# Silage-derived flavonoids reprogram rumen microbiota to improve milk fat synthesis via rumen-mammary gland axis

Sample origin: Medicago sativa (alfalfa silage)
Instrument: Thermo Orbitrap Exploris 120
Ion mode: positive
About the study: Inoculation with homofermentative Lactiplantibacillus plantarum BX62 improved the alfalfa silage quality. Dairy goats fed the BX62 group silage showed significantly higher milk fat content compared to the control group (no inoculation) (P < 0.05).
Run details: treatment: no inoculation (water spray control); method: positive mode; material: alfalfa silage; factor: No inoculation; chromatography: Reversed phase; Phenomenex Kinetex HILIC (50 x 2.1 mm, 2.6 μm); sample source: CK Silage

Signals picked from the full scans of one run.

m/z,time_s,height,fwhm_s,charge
112.0505,25,8.9e6,3,-
293.0544,25,7.4e6,3,-
246.0648,25,7.0e6,2,-
244.0492,25,5.1e6,2,-
159.0327,25,4.6e6,3,-
159.0501,25,4.0e6,2,-
303.2278,25,4.0e6,2,-
232.0488,25,3.8e6,2,-
191.0398,25,3.6e6,2,-
221.0332,25,3.4e6,2,-
264.0751,25,3.3e6,1,-
263.0527,25,3.3e6,3,-
383.0860,25,3.1e6,2,-
323.0647,25,3.0e6,2,-
367.1088,25,2.8e6,3,-
235.0478,25,2.7e6,5,-
351.0693,25,2.6e6,2,-
311.0655,25,2.6e6,1,-
306.0856,25,2.5e6,2,-
108.0387,25,2.5e6,2,-
331.1718,25,2.4e6,2,-
188.0230,25,2.4e6,3,-
95.5228,25,2.3e6,3,-
145.1331,25,2.1e6,2,-
219.0535,25,2.0e6,2,-
218.0332,25,1.9e6,1,-
440.1452,25,1.9e6,2,-
233.0866,25,1.8e6,2,-
322.1167,25,1.6e6,4,-
321.0588,25,1.4e6,6,-
240.0379,25,1.4e6,3,-
286.1505,25,1.4e6,3,-
262.0598,25,1.3e6,1,-
248.1988,25,1.3e6,2,-
140.0018,25,8.9e6,3,-
98.9752,25,8.5e6,3,-
219.1086,25,7.8e6,2,-
203.1500,25,7.0e6,14,-
219.0176,25,4.9e6,2,-
126.0663,25,4.1e6,5,-
170.0123,25,3.9e6,2,-
217.1284,25,3.7e6,4,-
158.9963,25,3.7e6,3,-
146.0923,25,3.4e6,2,-
275.0528,25,3.2e6,4,-
94.5150,25,3.1e6,1,-
174.1124,25,2.9e6,6,-
106.0230,25,2.8e6,1,-
208.0137,25,2.6e6,2,-
99.0334,25,2.6e6,2,-
115.5202,25,2.4e6,2,-
263.0615,25,2.4e6,2,-
205.0384,25,2.2e6,1,-
231.0178,25,2.2e6,2,-
215.0398,25,2.1e6,2,-
408.1713,25,1.9e6,2,-
388.2293,25,1.9e6,2,-
167.0520,25,1.9e6,3,-
275.2079,25,1.8e6,3,-
203.0395,25,1.8e6,1,-
216.0901,25,1.8e6,2,-
119.0394,25,1.7e6,2,-
241.0584,25,1.7e6,5,-
361.1824,25,1.7e6,1,-
352.1272,25,1.6e6,4,-
379.1738,25,1.6e6,3,-
236.1491,25,1.5e6,6,-
413.0985,25,1.5e6,1,-
390.1916,25,1.3e6,2,-
134.0810,25,1.2e6,4,-
225.0638,25,1.2e6,4,-
230.0699,25,1.0e7,2,-
187.1076,25,9.9e6,3,-
213.1233,25,8.4e6,6,-
255.0742,25,7.5e6,3,-
418.2225,25,5.2e6,2,-
219.1339,25,4.9e6,5,-
203.1025,25,4.7e6,3,-
278.0909,25,4.5e6,2,-
402.2455,25,4.1e6,2,-
233.1130,25,3.7e6,3,-
246.1811,25,3.7e6,18,-
249.0282,25,3.6e6,3,-
170.0577,25,3.3e6,2,-
416.2071,25,3.2e6,2,-
148.1160,25,3.1e6,11,-
454.1606,25,3.0e6,1,-
255.1450,25,2.8e6,21,-
495.2232,25,2.8e6,2,-
160.0967,25,2.7e6,7,-
127.0284,25,2.7e6,2,-
202.0822,25,2.6e6,5,-
279.0388,25,2.6e6,2,-
115.0864,25,2.5e6,10,-
377.1597,25,2.3e6,2,-
304.1247,25,2.2e6,2,-
400.2298,25,2.1e6,3,-
136.0758,25,2.1e6,4,-
424.1492,25,1.9e6,1,-
375.1980,25,1.8e6,2,-
258.1448,25,1.7e6,5,-
350.1119,25,1.7e6,2,-
326.1817,25,1.6e6,3,-
395.1695,25,1.4e6,3,-
77.0204,25,1.4e6,2,-
260.1968,26,6.6e6,10,-
301.1432,26,6.4e6,2,-
345.1870,26,4.8e6,2,-
253.1295,26,4.5e6,25,-
133.0316,26,4.4e6,3,-
320.1015,26,4.0e6,2,-
391.1750,26,4.0e6,2,-
241.1547,26,3.4e6,4,-
273.1921,26,3.2e6,4,-
341.2182,26,3.0e6,9,-
166.0534,26,2.9e6,11,-
274.1873,26,2.7e6,10,-
361.1647,26,2.6e6,2,-
291.0488,26,2.5e6,2,-
315.2280,26,2.3e6,3,-
246.1449,26,2.3e6,5,-
220.0369,26,2.1e6,2,-
319.1536,26,1.8e6,2,-
165.0546,26,1.7e6,4,-
245.1132,26,1.7e6,5,-
157.0798,26,1.7e6,9,-
299.1005,26,1.6e6,5,-
154.0863,26,1.3e6,6,-
416.2608,26,9.4e6,2,1
203.1390,26,6.6e6,5,-
137.0456,26,6.4e6,3,-
247.0126,26,6.0e6,3,-
148.0425,26,4.6e6,8,-
405.1547,26,4.1e6,3,-
306.0596,26,4.1e6,3,-
268.1405,26,3.8e6,2,-
451.1967,26,3.6e6,2,-
285.0846,26,2.9e6,5,-
389.1769,26,2.7e6,3,-
441.1490,26,2.6e6,3,-
93.0697,26,2.4e6,8,-
231.0267,26,2.2e6,5,-
435.2185,26,2.1e6,2,-
176.0917,26,2.1e6,3,-
457.1268,26,1.6e6,4,-
200.0318,26,1.6e6,3,-
434.1811,26,1.3e6,4,-
391.1395,26,1.3e6,2,-
274.1300,27,4.5e6,2,-
351.0594,27,4.3e6,10,-
227.0793,27,4.1e6,4,-
482.1549,27,4.0e6,3,-
403.1388,27,3.4e6,2,-
272.0442,27,2.5e6,4,-
302.1004,27,2.5e6,3,-
387.1616,27,2.1e6,4,-
380.0965,27,1.9e6,2,-
303.0859,27,1.8e6,4,-
214.0475,27,1.7e6,3,-
235.1188,27,1.6e6,14,-
346.0899,27,1.4e6,2,-
310.0538,27,1.3e6,2,-
231.0349,27,9.2e6,5,1
406.1020,27,6.6e6,2,-
364.1634,27,6.1e6,3,-
308.1007,27,5.6e6,4,-
300.1553,27,4.6e6,3,-
282.1911,27,3.7e6,2,-
270.1338,27,3.5e6,8,-
312.9635,27,2.9e6,2,-
274.0599,27,2.8e6,4,-
361.0537,27,2.7e6,5,-
248.1493,27,2.2e6,2,-
444.0587,27,1.9e6,2,-
89.1151,27,1.7e6,3,-
289.1758,27,1.6e6,5,-
342.1408,27,1.6e6,2,-
255.1105,27,1.5e6,2,-
294.1548,27,1.4e6,2,-
208.0968,27,1.3e6,2,-
281.1495,27,1.1e7,3,1
227.1025,27,9.8e6,3,1
284.1605,27,6.8e6,3,1
133.0606,27,6.7e6,12,-
264.1441,27,6.1e6,3,-
120.0655,27,5.8e6,12,-
135.1207,27,5.8e6,4,-
335.0827,27,5.7e6,5,-
201.0243,27,5.7e6,4,-
289.1401,27,5.3e6,5,-
364.1862,27,4.6e6,2,1
393.0344,27,3.6e6,2,-
390.1247,27,3.4e6,2,-
189.0522,27,3.4e6,4,-
469.0866,27,3.0e6,2,-
201.0606,27,3.0e6,9,-
272.1605,27,2.6e6,4,-
466.1767,27,2.4e6,4,-
344.1815,27,2.3e6,3,-
291.0567,27,2.1e6,2,-
